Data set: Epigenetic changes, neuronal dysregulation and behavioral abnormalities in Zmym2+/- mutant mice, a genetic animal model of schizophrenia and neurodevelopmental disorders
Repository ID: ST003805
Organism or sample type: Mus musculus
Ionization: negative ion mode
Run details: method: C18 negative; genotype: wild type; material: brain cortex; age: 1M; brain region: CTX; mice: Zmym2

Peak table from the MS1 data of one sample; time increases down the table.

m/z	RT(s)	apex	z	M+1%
212.107	1	5.4e5	-	-
212.095	2	3.5e5	-	-
212.061	6	5.9e5	1	17
214.080	11	6.0e5	-	-
214.078	13	5.6e5	-	-
214.080	18	5.9e5	-	-
212.107	18	3.5e5	-	-
93.034	20	5.7e5	-	-
126.964	20	4.2e5	-	-
196.885	20	8.8e5	-	-
243.899	20	6.2e5	-	-
88.988	21	5.4e5	-	-
140.986	22	6.4e5	-	-
89.024	23	4.3e5	-	-
121.029	23	3.5e5	-	-
103.920	23	7.2e5	-	-
140.986	24	7.1e5	-	-
129.976	24	3.8e5	-	-
88.988	24	6.8e5	-	-
231.894	24	6.6e5	1	5
140.986	24	6.4e5	-	-
172.991	28	1.9e6	-	-
140.986	28	7.2e5	-	-
187.905	28	4.7e5	-	-
162.893	28	3.7e5	-	-
87.008	28	3.6e5	-	-
98.956	28	8.5e5	-	-
87.925	28	7.4e5	-	-
88.988	28	7.0e5	-	-
196.976	29	2.5e6	-	-
103.920	29	7.7e5	-	-
122.976	29	6.9e5	-	-
180.912	29	4.4e5	-	-
208.936	29	3.7e5	-	-
89.024	29	9.2e5	-	-
163.986	29	3.6e5	-	-
210.992	30	4.9e5	-	-
180.981	30	1.4e6	1	5
98.956	30	8.1e5	-	-
140.986	30	7.9e5	-	-
122.976	30	7.4e5	-	-
220.976	30	4.8e5	1	8
226.986	30	4.3e5	-	-
152.986	30	3.6e5	-	-
186.970	30	3.4e5	-	-
210.950	32	5.3e5	-	-
302.952	33	9.0e5	-	-
156.963	33	7.7e5	-	-
286.974	33	2.5e6	1	25
288.936	33	2.0e6	1	11
172.994	33	1.5e6	1	17
303.964	33	1.0e6	1	26
386.939	33	7.5e5	-	-
208.961	33	7.2e5	-	-
402.916	33	5.9e5	1	27
400.954	33	5.6e5	-	-
320.954	33	4.8e5	1	28
270.943	33	4.7e5	-	-
262.930	33	4.4e5	1	24
300.990	33	3.8e5	1	29
388.936	33	3.4e5	1	32
130.983	34	1.8e6	1	13
164.935	34	1.8e6	1	10
244.964	34	1.6e6	1	27
114.989	34	1.3e6	1	13
159.979	34	1.1e6	1	15
136.940	34	9.5e5	1	13
278.915	34	8.3e5	1	26
305.926	34	7.5e5	1	16
322.941	34	7.3e5	1	30
261.954	34	6.0e5	1	29
148.949	34	5.6e5	1	11
416.932	34	4.4e5	1	25
258.979	34	4.4e5	1	22
186.973	34	3.7e5	-	-
175.968	34	2.8e6	1	11
174.956	34	2.5e6	1	4
191.946	34	6.3e5	-	-
188.971	34	5.5e5	-	-
225.926	34	4.1e5	-	-
278.944	34	3.9e5	1	27
244.897	34	3.6e5	-	-
211.946	34	6.2e5	-	-
197.852	34	4.2e5	-	-
259.078	35	8.1e5	1	13
232.922	35	4.5e5	-	-
226.966	36	1.7e6	1	10
230.075	36	4.6e5	-	-
225.099	36	1.8e6	1	10
294.953	36	7.2e5	1	16
378.915	36	6.5e5	1	16
186.929	36	5.7e5	-	-
140.980	36	4.3e5	-	-
164.947	36	3.8e5	-	-
362.941	36	3.8e5	-	-
270.890	36	6.4e5	-	-
394.889	36	5.1e5	1	17
310.927	36	4.8e5	-	-
293.086	36	3.9e5	-	-
254.916	36	3.8e5	-	-
197.963	36	3.5e5	-	-
213.085	37	3.1e6	1	7
173.104	37	2.4e6	-	-
307.102	37	8.7e5	1	12
281.924	37	4.8e5	-	-
365.885	37	4.8e5	-	-
349.060	37	4.0e5	-	-
281.073	37	3.9e5	-	-
349.911	37	3.8e5	-	-
241.091	37	1.7e6	1	8
131.082	37	1.1e6	-	-
433.021	37	4.8e5	-	-
516.982	37	4.7e5	-	-
393.040	37	3.9e5	-	-
384.935	37	5.0e5	-	-
536.883	37	3.7e5	-	-
229.059	37	9.0e5	1	9
145.949	37	8.9e5	-	-
448.995	37	6.0e5	-	-
365.034	37	5.9e5	-	-
381.008	37	5.2e5	-	-
257.065	37	4.5e5	-	-
464.969	37	4.4e5	-	-
600.943	38	4.5e5	-	-
684.905	38	3.5e5	-	-
636.818	38	1.6e6	1	11
720.780	38	1.5e6	1	17
788.768	38	7.0e5	-	-
263.097	38	6.8e5	1	14
532.956	38	4.1e5	-	-
400.908	38	2.3e6	1	7
804.741	38	1.3e6	1	17
704.806	38	6.7e5	1	15
620.844	38	5.7e5	-	-
477.001	38	3.8e5	-	-
802.783	38	3.7e5	-	-
316.947	39	2.5e6	1	6
552.857	39	1.5e6	-	-
468.896	39	1.1e6	1	9
330.963	39	6.9e5	-	-
722.778	39	4.9e5	-	-
482.911	39	4.7e5	-	-
734.795	39	8.0e5	-	-
566.872	39	8.0e5	-	-
818.757	39	5.5e5	-	-
360.953	39	4.2e5	-	-
718.822	39	3.7e5	-	-
820.715	39	1.4e6	1	24
738.752	39	9.1e5	1	17
834.731	39	6.8e5	-	-
806.740	39	4.8e5	-	-
752.728	40	3.0e6	1	12
736.754	40	2.5e6	-	-
430.898	40	1.9e6	1	11
582.846	40	1.8e6	1	10
262.976	40	1.7e6	-	-
498.885	40	1.7e6	-	-
666.808	40	1.5e6	-	-
750.770	40	1.4e6	1	12
544.848	40	1.0e6	-	-
650.834	40	9.6e5	-	-
528.874	40	8.2e5	-	-
596.862	40	6.1e5	-	-
444.914	40	5.3e5	-	-
712.772	40	5.1e5	-	-
604.775	40	3.8e5	-	-
664.849	40	3.5e5	-	-
764.785	40	3.4e5	-	-
294.923	40	2.8e6	1	5
446.872	40	2.7e6	1	8
598.820	40	2.6e6	1	12
378.885	40	2.6e6	1	10
614.794	40	2.4e6	1	10
768.702	40	2.3e6	1	13
346.937	40	2.2e6	1	7
682.782	40	2.1e6	1	10
546.807	40	1.9e6	1	7
462.846	40	1.9e6	1	10
142.975	40	1.5e6	-	-
698.756	40	1.5e6	1	15
836.689	40	1.3e6	1	18
766.743	40	1.3e6	1	20
194.988	40	1.1e6	-	-
210.962	40	1.0e6	-	-
310.897	40	9.3e5	-	-
782.718	40	9.1e5	1	12
414.924	40	8.4e5	-	-
394.859	40	8.3e5	-	-
612.836	40	7.9e5	1	15
628.810	40	7.8e5	-	-
376.926	40	7.5e5	-	-
696.798	40	7.1e5	-	-
460.887	40	6.9e5	-	-
786.674	40	6.4e5	-	-
680.824	40	5.9e5	-	-
476.861	40	5.5e5	-	-
292.965	40	5.4e5	-	-
560.823	40	5.2e5	-	-
512.901	40	5.2e5	-	-
632.766	40	5.0e5	-	-
